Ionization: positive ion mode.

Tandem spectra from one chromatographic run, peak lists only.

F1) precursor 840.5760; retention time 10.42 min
n|Ion m/z|Abund
1|837.569|999
2|838.574|922
3|836.445|551
4|837.627|551
5|786.550|487
6|825.561|461
7|838.662|461
8|609.501|448
9|839.048|448
10|797.005|423
11|804.739|423
12|834.916|423
13|838.069|410
14|690.502|397

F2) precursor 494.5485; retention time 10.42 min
n|Ion m/z|Abund
1|267.119|999
2|255.245|760
3|324.159|717
4|364.186|673
5|447.785|652
6|295.049|586
7|491.192|565
8|285.820|521
9|190.905|500
10|239.989|500
11|489.825|500
12|176.988|478
13|242.276|478
14|123.048|456

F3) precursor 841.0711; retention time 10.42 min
n|Ion m/z|Abund
1|841.072|999
2|837.628|393
3|838.573|378
4|837.568|359
5|839.073|315
6|838.072|223
7|838.649|223
8|839.542|223
9|175.139|213
10|364.245|199
11|836.970|199
12|555.369|179
13|581.421|179
14|712.212|179

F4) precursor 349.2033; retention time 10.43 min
n|Ion m/z|Abund
1|249.146|999
2|347.164|899
3|273.137|832
4|347.201|799
5|162.125|732
6|333.208|732
7|303.139|699
8|323.966|699
9|347.253|699
10|231.126|633
11|244.165|599
12|217.115|566

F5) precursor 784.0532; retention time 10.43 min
n|Ion m/z|Abund
1|782.541|999
2|782.044|978
3|782.286|852
4|781.546|274
5|781.313|243
6|282.211|198
7|597.533|188
8|781.791|172
9|532.350|167
10|554.871|162
11|531.038|152
12|654.957|152
13|135.064|147
14|745.528|147

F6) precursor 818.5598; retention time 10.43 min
n|Ion m/z|Abund
1|818.559|999
2|816.060|164
3|816.155|139
4|815.543|128
5|816.561|119
6|409.243|111
7|431.305|105
8|673.468|103
9|757.538|103
10|816.608|103
11|814.595|100
12|452.118|97
13|326.737|94
14|804.916|94

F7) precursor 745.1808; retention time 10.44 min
n|Ion m/z|Abund
1|745.180|999
2|743.193|95
3|743.508|74
4|741.973|73
5|331.220|71
6|634.168|63
7|742.618|61
8|305.868|57
9|343.906|57
10|276.843|53
11|531.355|53
12|228.825|51
13|742.035|50
14|438.287|48

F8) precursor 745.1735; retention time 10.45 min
n|Ion m/z|Abund
1|745.176|999
2|739.422|47
3|742.524|45
4|742.996|43
5|743.508|42
6|705.444|40
7|741.571|36
8|117.090|33
9|217.100|31
10|660.651|31
11|310.290|30
12|742.695|29
13|740.638|28
14|157.104|27

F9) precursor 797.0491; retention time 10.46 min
n|Ion m/z|Abund
1|797.045|999
2|745.180|272
3|744.841|254
4|795.549|245
5|794.870|241
6|794.598|237
7|793.555|228
8|648.431|219
9|793.643|188
10|794.045|166
11|766.528|140
12|317.003|131
13|514.303|131
14|385.219|127

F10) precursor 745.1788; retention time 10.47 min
n|Ion m/z|Abund
1|745.180|999
2|743.538|127
3|743.195|50
4|233.169|43
5|742.520|41
6|181.087|38
7|688.453|38
8|741.517|38
9|734.573|37
10|743.385|37
11|252.828|34
12|699.500|33
13|743.275|33
14|368.179|32

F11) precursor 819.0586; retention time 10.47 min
n|Ion m/z|Abund
1|819.055|999
2|816.070|243
3|815.542|208
4|817.483|150
5|539.935|141
6|731.513|141
7|817.286|137
8|311.319|133
9|719.492|133
10|193.120|128
11|725.511|128
12|79.051|124
13|371.252|124
14|311.299|119

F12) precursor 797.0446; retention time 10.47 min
n|Ion m/z|Abund
1|797.049|999
2|793.532|335
3|793.648|335
4|763.527|285
5|795.500|279
6|473.653|236
7|793.480|236
8|425.213|217
9|661.473|211
10|794.060|199
11|428.805|192
12|710.232|192
13|795.048|192
14|267.259|186

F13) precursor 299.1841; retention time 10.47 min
n|Ion m/z|Abund
1|299.184|999
2|297.232|69
3|138.059|61
4|283.176|55
5|284.180|55
6|89.060|53
7|90.976|44

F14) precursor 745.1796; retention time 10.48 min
n|Ion m/z|Abund
1|745.179|999
2|743.524|136
3|743.185|59
4|302.209|40
5|743.037|35
6|331.220|32
7|743.616|32
8|81.030|31
9|741.539|31
10|741.996|31
11|365.154|27
12|385.174|27
13|437.287|27
14|247.826|26

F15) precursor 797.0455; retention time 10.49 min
n|Ion m/z|Abund
1|797.047|999
2|793.536|102
3|795.542|100
4|794.060|96
5|497.320|77
6|532.009|73
7|793.986|66
8|783.529|64
9|153.030|61
10|339.213|59
11|487.316|59
12|786.458|59
13|793.063|59
14|795.007|59

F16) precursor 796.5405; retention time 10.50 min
n|Ion m/z|Abund
1|796.538|999
2|745.178|140
3|793.071|73
4|761.520|72
5|199.107|70
6|794.041|70
7|312.295|67
8|793.545|66
9|285.132|61
10|782.296|61
11|684.649|56
12|794.583|56
13|794.528|55
14|505.305|53

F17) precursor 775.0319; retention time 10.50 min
n|Ion m/z|Abund
1|775.031|999
2|307.702|142
3|215.139|139
4|771.874|139
5|311.312|135
6|771.450|135
7|773.506|114
8|772.729|111
9|409.767|108
10|531.192|104
11|771.588|104
12|773.023|104
13|754.833|101
14|148.980|97
